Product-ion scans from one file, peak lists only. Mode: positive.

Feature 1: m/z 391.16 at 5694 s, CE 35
373.24   100
346.99   51
277.11   37
331.17   32
316.82   26
372.25   24
307.04   23
148.96   19
373.97   18
385.02   18
318.88   18
279.08   16
274.96   15
381.77   15
349.98   14
333.14   14
186.92   13
167.01   12
335.02   11
262.11   9
367.81   9
298.02   9
257.52   9
267.17   9
301.15   9
259.36   9
348.90   7
304.77   7
274.04   7
355.26   7
271.12   7
347.78   7
388.25   7
321.31   7
222.27   7
284.94   7

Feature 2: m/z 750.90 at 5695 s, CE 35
738.81   100
665.43   59
475.48   51
733.25   46
661.44   40
468.26   40
467.22   35
485.26   33
666.18   26
565.39   25
734.24   24
354.30   21
621.88   20
353.14   19
566.04   17
735.07   16
440.27   15
732.44   14
737.23   14
622.56   14
422.13   14
508.45   13
739.48   12
662.47   11
355.24   10
450.22   9
742.12   9
371.12   8
388.25   8
308.26   8
596.54   8
741.41   8
685.98   8
439.26   7
315.25   7
473.52   7

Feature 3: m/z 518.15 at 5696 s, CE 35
500.01   100
454.02   45
462.22   13
499.39   11
458.19   8
471.78   4

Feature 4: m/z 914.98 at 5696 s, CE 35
688.54   100
695.11   81
753.36   66
575.42   52
828.99   46
803.60   40
896.83   37
460.33   32
345.18   32
902.66   29
852.87   24
870.53   22
798.34   21
898.57   20
440.51   19
353.00   17
851.93   17
751.47   17
689.57   16
557.37   16
827.54   16
687.89   15
742.74   15
309.16   15
823.46   15
741.60   14
468.32   14
895.65   14
806.49   14
752.22   13
807.44   13
785.54   13
405.04   13
784.81   12
850.89   12
805.47   12

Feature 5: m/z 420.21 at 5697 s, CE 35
402.40   100
330.74   22
403.09   22
274.64   21
292.98   19
345.81   18
401.26   17
411.46   16
360.39   15
275.26   12
364.03   12
375.63   11
405.19   10
282.90   9
361.17   9
379.12   9
376.51   9
399.89   9
126.95   9
331.61   8
363.17   8
420.31   7
276.07   7
297.83   7
273.17   7
406.46   6
356.28   6
170.89   6
166.82   6
348.29   6
237.29   6
303.82   6
328.13   6
238.27   5
344.27   5
305.43   5

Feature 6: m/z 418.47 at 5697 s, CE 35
400.29   100
401.18   41
357.91   33
346.84   23
298.26   21
375.62   20
403.69   18
359.11   15
269.86   14
395.51   13
402.70   13
299.07   13
374.31   12
302.21   12
378.20   11
263.47   11
376.37   11
361.41   11
350.89   9
345.50   9
227.15   9
377.24   9
333.93   9
283.90   8
388.50   8
300.99   8
329.92   8
260.03   7
291.94   7
243.94   7
408.92   6
267.54   6
256.12   6
291.16   6
234.98   6
350.23   6

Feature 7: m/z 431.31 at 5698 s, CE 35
367.20   100
320.96   80
318.91   53
384.98   44
413.16   43
225.04   33
227.08   22
208.89   22
359.86   22
212.92   21
360.83   20
343.08   15
242.97   11
241.01   11
341.06   11
210.81   11
239.04   10
358.59   9
320.32   9
371.45   9
414.33   8
261.01   7
256.91   7
357.59   7
402.65   6
288.83   6
314.89   6
407.62   6
422.30   5
273.01   5
321.93   5
390.21   5
271.07   4

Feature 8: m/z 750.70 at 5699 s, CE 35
665.62   100
738.62   61
661.51   50
475.31   37
485.29   35
734.03   32
468.21   31
622.01   28
467.40   23
565.46   23
733.10   21
353.21   20
422.22   17
508.30   15
440.26   15
450.25   14
258.15   13
457.37   13
371.15   12
732.40   12
672.30   12
662.60   12
354.11   11
240.16   11
388.38   10
596.38   10
409.02   9
588.52   9
741.61   9
486.42   8
355.22   8
315.17   7
678.22   7
308.30   7
613.39   7
405.28   7

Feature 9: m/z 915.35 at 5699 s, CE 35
688.48   100
694.94   70
575.30   54
751.73   53
803.39   50
791.30   42
851.82   41
460.40   38
695.63   38
792.19   35
870.32   31
689.61   26
828.88   25
841.68   22
852.62   20
839.63   19
345.42   19
797.27   18
354.07   18
753.53   18
804.41   17
900.65   17
485.24   16
467.24   15
741.48   13
897.71   13
842.77   12
690.42   12
853.50   12
468.35   12
872.46   11
807.85   11
806.77   11
785.24   11
786.36   11
827.48   11

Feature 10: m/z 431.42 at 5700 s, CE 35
321.00   100
367.31   50
318.89   46
360.78   27
413.22   26
385.06   22
209.00   18
343.12   17
366.66   13
210.92   12
360.08   12
359.06   11
414.34   11
213.13   10
402.67   9
422.14   8
320.04   8
225.01   7
241.17   6
227.04   6
407.87   6
341.03   5
242.85   5
389.88   5
239.14   5
298.30   5
257.03   5
387.42   5
270.86   5
311.43   5
355.14   4
289.88   4
342.05   4
358.28   4
386.32   4

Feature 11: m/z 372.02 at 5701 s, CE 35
258.88   100
146.85   39
128.81   36
354.25   31
353.27   26
240.50   23
298.05   19
355.10   19
241.13   19
110.96   13
311.25   12
371.65   10
330.28   9
328.17   8
356.11   8
301.21   8
243.53   7
308.22   7
348.78   6
335.24   6
299.01   6
231.28   5
329.36   5
315.22   5
312.34   5
283.64   4
302.08   4
215.77   4
313.06   4
177.96   4
310.30   4
330.99   4

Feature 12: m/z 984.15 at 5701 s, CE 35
971.29   100
967.05   78
963.98   68
609.68   63
720.39   51
901.01   43
920.79   31
588.47   30
689.47   29
868.82   27
913.46   25
499.56   24
659.64   21
914.59   21
709.70   20
829.21   18
565.40   15
417.98   14
538.38   14
967.84   13
402.60   12
793.44   12
684.13   12
816.01   12
816.91   12
272.25   9
846.72   9
468.22   9
408.70   8
560.44   8
909.47   6
744.79   5
354.48   4

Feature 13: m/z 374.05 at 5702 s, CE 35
330.10   100
356.21   87
355.41   76
300.12   54
298.11   44
314.22   42
216.01   37
364.97   34
357.01   31
285.90   30
227.00   27
315.98   25
247.10   23
358.13   21
333.32   20
350.79   19
234.14   19
213.77   17
331.12   17
318.08   15
187.15   15
328.03   14
332.04   13
301.69   13
233.47   13
315.04   13
263.32   13
299.06   12
261.00   11
227.91   11
334.15   10
329.36   10
363.19   10
294.78   9
303.30   9
287.91   9

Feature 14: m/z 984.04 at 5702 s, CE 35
860.19   100
890.44   99
630.70   88
919.33   85
795.11   79
965.29   78
689.18   69
790.70   58
686.14   56
737.80   54
914.45   48
829.70   46
844.86   45
871.16   41
918.49   38
835.69   37
279.96   30
766.29   29
695.21   27
812.81   24
966.61   24
797.69   22
970.75   22
917.71   19
465.56   19
816.62   14
752.67   14
900.98   11
794.14   11
496.26   10
916.62   9

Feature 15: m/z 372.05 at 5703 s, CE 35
258.92   100
146.93   47
128.90   42
240.94   35
354.26   35
356.26   24
353.18   16
297.82   14
214.15   13
298.92   12
312.21   10
110.89   9
362.47   9
253.40   8
355.06   8
372.03   7
294.78   7
357.94   7
308.04   7
327.96   7
239.71   6
314.14   6
315.35   6
245.83   5
329.12   5
244.99   5
348.83   5
301.18   5
344.36   5
316.33   5
318.07   5
262.19   4
302.07   4
306.87   4
365.40   4
310.26   4

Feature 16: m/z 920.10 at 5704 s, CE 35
694.96   100
903.73   99
902.61   58
803.67   57
784.06   47
689.82   45
688.69   43
749.55   40
350.41   38
460.33   32
464.50   30
542.65   30
850.47   29
425.38   29
575.15   28
805.42   27
834.82   27
797.30   26
796.51   25
804.64   25
806.17   23
739.81   21
876.88   21
481.67   20
752.71   18
828.65   18
854.16   18
550.49   17
499.34   17
423.50   17
901.61   15
890.62   15
723.74   14
308.33   14
664.28   14
345.39   13

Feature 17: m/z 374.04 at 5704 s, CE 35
330.03   100
299.96   96
356.17   95
355.25   68
353.34   49
351.10   49
297.99   42
358.24   40
216.01   34
234.04   34
331.99   33
301.98   31
187.01   28
329.06   28
299.08   25
312.56   23
374.02   22
357.06   22
261.13   21
364.50   21
315.99   21
313.82   20
310.39   19
283.98   19
347.84   18
302.85   18
309.34   17
318.24   17
303.77   17
247.13   17
317.50   16
287.79   15
253.97   15
241.39   14
258.17   14
332.85   14

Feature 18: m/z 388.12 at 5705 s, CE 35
370.20   100
369.19   35
364.71   35
327.87   33
371.26   25
281.07   22
261.36   16
282.08   16
331.70   15
284.46   14
118.86   14
265.07   14
344.06   14
271.93   13
316.14   13
297.24   13
346.99   12
264.13   12
314.23   11
315.47   11
262.96   11
203.34   11
298.31   11
126.99   10
360.23   10
250.89   10
319.33   10
294.18   9
300.12   9
330.05   8
329.01   8
217.96   8
233.12   8
186.16   8
244.95   8
240.04   7

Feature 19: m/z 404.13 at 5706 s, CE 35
386.17   100
387.25   44
384.99   40
267.05   27
403.96   22
344.13   19
288.09   16
344.99   15
315.03   15
330.27   15
314.12   14
363.86   14
360.00   14
328.05   14
347.36   13
340.05   13
287.28   12
263.93   11
310.22   11
342.16   11
343.12   10
262.14   10
346.27   9
267.95   9
263.06   9
362.06   8
270.96   8
322.19   8
358.89   8
331.23   7
394.64   7
245.42   7
283.15   7
336.94   6
284.41   6
317.14   6

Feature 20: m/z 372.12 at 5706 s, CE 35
354.13   100
258.91   86
146.95   41
356.12   40
128.88   28
297.96   26
355.11   22
357.48   22
312.09   21
372.01   19
362.75   19
327.89   14
348.91   13
240.98   13
301.32   12
283.91   12
240.02   12
329.92   11
308.39   11
295.90   9
228.34   8
317.07   8
318.36   8
314.08   7
254.16   7
328.58   7
294.96   7
110.78   7
298.94   7
280.07   7
261.95   6
310.25   6
281.49   6
251.79   5
215.85   5
315.88   5

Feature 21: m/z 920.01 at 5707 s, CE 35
859.17   100
900.42   74
751.90   63
695.23   40
838.22   35
786.94   34
624.96   33
849.76   33
575.48   32
908.06   32
906.83   29
859.96   27
875.71   26
689.55   25
353.32   22
905.24   22
572.26   22
902.10   21
713.68   21
836.27   21
440.50   20
759.39   20
613.73   20
808.04   19
345.72   18
896.34   18
467.74   17
850.62   16
878.51   15
805.63   14
498.59   14
834.32   13
346.38   13
719.66   12
548.22   11
795.43   11

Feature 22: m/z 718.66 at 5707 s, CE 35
575.32   100
626.10   48
460.39   32
705.50   26
706.52   21
468.45   20
467.33   19
597.68   19
655.28   19
700.36   18
353.15   16
576.36   16
651.75   15
702.69   15
445.82   12
422.44   12
704.20   12
484.77   11
577.21   11
701.69   11
703.33   11
409.29   10
586.74   10
596.55   10
345.40   10
709.90   10
707.65   9
699.33   9
485.45   9
325.30   8
354.23   8
510.37   8
450.37   8
635.46   8
656.22   8
709.05   8

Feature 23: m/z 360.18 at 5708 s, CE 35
342.18   100
300.20   30
315.70   20
243.42   18
193.11   17
318.79   17
244.33   16
336.84   16
286.14   14
273.71   14
272.03   11
269.77   10
316.41   9
298.69   9
211.92   7
288.18   7
304.03   7
297.66   6
234.08   6
302.03   6
223.85   6
284.07   6
296.27   5
347.84   5
360.44   5
188.10   5
285.29   4
299.46   4
175.04   4
335.98   4

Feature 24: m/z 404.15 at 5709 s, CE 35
386.13   100
387.25   57
385.17   41
344.23   35
360.21   23
327.84   19
262.97   18
389.34   16
359.21   16
362.03   16
288.18   15
343.35   13
380.05   13
361.26   11
342.14   11
394.59   10
387.93   10
287.46   10
268.21   9
304.98   9
245.46   9
340.19   9
201.99   9
291.31   9
226.24   9
380.93   9
284.11   8
331.43   8
219.05   8
313.76   8
247.94   8
346.33   8
332.19   8
318.31   7
298.01   7
274.94   7

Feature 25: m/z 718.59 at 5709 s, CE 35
575.44   100
626.11   48
485.36   44
654.25   29
467.35   28
468.23   27
460.33   26
675.96   26
700.33   24
450.25   23
353.14   23
422.27   22
705.88   22
577.58   22
702.79   22
705.00   21
660.86   21
596.67   18
707.80   18
588.53   15
649.13   15
445.65   15
499.55   14
576.48   14
580.53   14
586.14   14
240.10   14
635.43   14
703.73   14
706.82   13
655.47   13
657.07   12
701.59   12
473.52   12
325.39   12
440.53   11

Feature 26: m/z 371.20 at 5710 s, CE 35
355.03   100
353.17   23
298.25   13
327.30   10
361.87   7
235.16   6
370.86   6
310.64   6
354.40   5
299.92   5
214.08   5
347.76   5
254.09   4
279.00   4
329.17   4
128.87   4

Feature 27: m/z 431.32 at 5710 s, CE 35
320.99   100
319.01   54
413.22   48
367.32   38
384.98   33
360.10   21
360.93   20
208.98   14
224.97   14
366.63   13
343.05   12
241.17   11
358.77   10
226.95   8
212.94   8
239.09   7
402.24   6
390.12   6
271.25   5
422.78   5
210.76   5
321.98   5
289.08   5
342.10   5
414.34   5
341.06   5
349.06   4

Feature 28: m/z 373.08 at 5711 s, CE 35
354.40   100
355.25   58
357.09   40
331.92   36
298.99   35
260.07   30
146.88   28
314.08   27
240.83   27
128.97   24
294.08   23
373.14   23
358.11   22
187.13   21
259.06   20
246.15   19
316.13   18
313.30   18
312.38   18
147.95   16
349.80   16
308.18   15
110.86   15
242.01   14
327.94   14
360.63   12
255.04   12
216.09   12
363.70   11
227.24   11
356.46   11
215.03   10
263.06   10
329.25   10
270.00   10
208.80   9

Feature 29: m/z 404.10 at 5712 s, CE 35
385.18   100
386.21   88
267.25   39
387.22   24
360.17   23
291.98   23
288.25   20
340.67   19
388.26   19
332.14   18
361.45   17
359.20   16
287.37   15
246.01   15
343.03   15
329.73   14
392.62   13
394.80   12
380.82   12
344.13   11
336.26   11
245.06   11
347.44   10
298.20   10
283.11   10
397.65   10
346.37   10
260.15   10
316.88   9
345.44   9
286.06   9
269.94   9
317.94   9
262.46   8
234.09   8
331.04   8

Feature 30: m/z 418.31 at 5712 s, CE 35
400.22   100
401.07   60
298.20   41
358.01   34
374.14   24
290.02   24
299.89   16
262.03   16
418.12   13
394.92   13
351.48   13
251.27   13
352.51   12
362.23   12
342.01   12
330.37   12
285.56   12
346.93   12
404.59   11
303.35   11
347.93   11
258.20   10
305.15   9
327.26   9
346.10   9
249.26   9
332.59   8
376.17   8
291.44   8
277.71   8
354.36   7
357.22   7
389.91   7
339.19   6
360.43   6
169.95   6

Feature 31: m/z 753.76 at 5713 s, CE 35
733.37   100
737.12   27
742.11   21
735.04   18
734.06   15
735.89   13
738.32   12
743.07   10
741.17   9
691.71   8
580.76   7
677.10   7
689.21   7
709.42   6
690.99   6
739.57   6
542.61   5
686.60   5
685.29   5
621.40   5
665.13   5
556.41   5
588.93   5
687.64   5
469.53   4
627.67   4
744.71   4
678.05   4
376.59   4
513.32   4
567.82   4

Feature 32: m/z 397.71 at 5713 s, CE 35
379.41   100
305.25   47
323.36   18
380.38   18
306.32   9

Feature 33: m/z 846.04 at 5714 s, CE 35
834.46   100
716.16   74
707.94   59
827.61   54
833.77   42
662.54   36
792.84   34
830.74   27
474.84   19
490.57   18
776.54   17
659.48   16
780.54   13
688.60   13
712.07   12
828.46   8
528.13   8
766.25   6
479.57   6
615.10   6

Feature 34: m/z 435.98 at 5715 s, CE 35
426.72   100
417.27   67
418.16   66
288.18   63
361.39   34
407.76   33
303.99   30
362.17   25
419.27   24
344.88   23
376.43   23
372.35   23
377.31   22
378.11   22
345.87   19
305.28   18
347.32   18
323.36   18
435.81   17
218.95   15
297.08   15
259.82   14
353.92   14
378.94   14
325.01   13
375.03   13
427.72   12
352.51   12
245.23   12
389.96   12
396.39   11
369.15   11
241.82   10
311.34   10
324.08   10
268.97   10

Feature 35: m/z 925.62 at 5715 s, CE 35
863.06   100
802.66   58
801.12   52
763.74   50
913.30   24
855.24   21
575.40   20
725.61   18
831.57   18
577.36   18
576.44   18
671.35   18
803.81   17
695.20   15
700.51   15
690.47   15
703.61   15
401.30   14
767.28   14
781.38   12
439.26   12
840.90   12
865.95   11
908.30   11
689.43   11
721.81   10
688.58   10
466.78   9
292.37   9
779.18   9
805.71   9
755.46   9
900.84   9
848.36   9
911.58   9
814.50   8

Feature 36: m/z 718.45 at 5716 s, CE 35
575.50   100
625.83   56
700.45   48
460.49   40
702.56   35
468.25   33
485.33   26
467.27   22
596.34   21
654.70   19
698.23   18
325.51   17
704.54   17
450.22   17
353.22   16
708.76   16
258.25   15
655.62   15
705.54   15
709.78   15
345.32   15
651.93   15
676.24   14
635.11   13
629.51   13
423.26   13
577.57   12
408.53   11
371.05   9
701.56   9
568.75   9
445.97   9
576.49   9
554.40   9
557.41   9
354.27   8

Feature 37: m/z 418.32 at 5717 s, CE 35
400.31   100
298.15   77
374.22   72
401.26   61
342.08   53
376.08   35
358.23   31
345.52   25
291.37   21
300.08   20
375.17   18
347.00   18
328.06   15
260.00   15
397.63   15
304.01   14
348.01   14
342.98   14
301.63   14
285.67   13
333.37   12
391.26   12
265.16   12
402.43   11
408.90   10
289.88   10
310.29   9
275.26   9
330.82   9
257.15   9
269.63   9
251.72   8
389.95   7
357.56   7
372.20   7
356.56   7

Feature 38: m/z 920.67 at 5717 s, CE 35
688.72   100
876.45   78
852.92   68
677.55   65
550.36   63
695.74   59
648.42   59
903.32   56
840.02   55
703.56   54
670.85   52
799.00   52
629.13   51
909.23   50
758.50   49
852.01   45
689.49   40
345.14   39
460.47   38
422.40   37
752.04   31
792.99   31
721.36   29
856.14   29
850.35   29
864.83   29
836.60   26
623.55   25
906.64   24
387.29   23
415.33   21
851.36   20
559.41   19
558.00   18
843.22   18
354.11   18

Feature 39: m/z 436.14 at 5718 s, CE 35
418.28   100
288.00   90
417.52   46
424.12   36
394.81   35
345.89   34
241.94   31
262.07   29
407.62   29
320.34   25
223.98   24
427.36   23
426.60   21
435.88   21
322.01   19
377.51   19
323.94   18
374.23   17
369.74   17
362.63   16
364.81   16
391.38   16
302.26   16
299.66   15
408.24   15
347.84   15
286.00   14
378.38   14
376.11   13
372.25   13
361.89   13
322.87   12
211.97   12
251.91   12
428.02   11
303.53   11

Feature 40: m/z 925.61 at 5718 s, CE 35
906.04   100
853.25   43
751.62   39
801.60   36
859.33   34
739.72   32
908.49   30
856.06   28
567.55   24
851.37   23
440.02   21
907.57   21
689.18   21
863.11   21
695.85   18
622.19   18
710.08   17
575.50   17
838.81   16
388.46   16
354.27   15
517.88   14
715.51   14
711.60   14
497.31   13
556.92   13
864.71   13
917.72   13
688.56   12
413.91   12
867.87   12
461.33   12
865.59   12
659.35   11
860.90   11
813.97   11
